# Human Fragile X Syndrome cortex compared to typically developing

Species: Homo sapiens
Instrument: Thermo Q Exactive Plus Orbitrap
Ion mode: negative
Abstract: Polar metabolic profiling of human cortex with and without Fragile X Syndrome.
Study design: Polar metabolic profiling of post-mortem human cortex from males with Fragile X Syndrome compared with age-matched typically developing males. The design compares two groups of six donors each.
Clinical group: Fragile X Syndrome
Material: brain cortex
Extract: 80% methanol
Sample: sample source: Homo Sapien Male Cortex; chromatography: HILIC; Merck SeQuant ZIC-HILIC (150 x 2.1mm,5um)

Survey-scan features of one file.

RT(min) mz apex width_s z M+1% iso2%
9.72 610.800 9.4e4 14 - - -
9.72 513.823 4.1e4 12 - - -
9.74 196.950 2.0e5 26 - - -
9.74 78.935 5.4e4 15 - - -
9.74 298.859 4.9e4 10 - - -
9.74 488.878 3.7e4 13 - - -
9.74 149.060 3.5e4 9 - - -
9.74 175.946 3.0e4 15 - - -
9.74 552.959 3.8e4 17 - - -
9.76 145.050 1.2e5 6 - - -
9.76 103.002 5.2e4 16 - - -
9.76 123.055 4.5e4 4 - - -
9.76 78.950 4.2e4 14 - - -
9.76 510.861 3.0e4 17 - - -
9.77 478.922 7.7e4 13 - - -
9.77 554.779 5.2e4 17 1 19 -
9.79 436.828 2.0e5 20 - - -
9.79 223.056 1.9e5 17 - - -
9.79 316.869 1.5e5 13 - - -
9.79 80.962 1.4e5 29 - - -
9.79 231.135 5.8e4 13 - - -
9.79 652.757 4.9e4 15 1 16 -
9.79 719.098 4.3e4 16 - - -
9.79 93.016 4.2e4 58 - - -
9.79 514.824 3.8e4 15 - - -
9.79 601.139 4.4e4 31 - - -
9.81 254.937 4.3e4 16 - - -
9.81 206.163 3.8e4 41 - - -
9.81 242.115 3.5e4 18 - - -
9.81 137.939 3.2e4 6 - - -
9.81 222.058 2.9e4 21 - - -
9.81 508.933 3.8e4 17 - - -
9.83 319.037 2.8e5 19 - - -
9.83 231.098 1.8e5 20 1 17 -
9.83 412.883 1.7e5 23 - - -
9.83 71.012 1.5e5 16 - - -
9.83 718.096 1.2e5 25 - - -
9.83 134.027 1.1e5 17 - - -
9.83 534.805 9.4e4 20 - - -
9.83 118.950 8.6e4 26 - - -
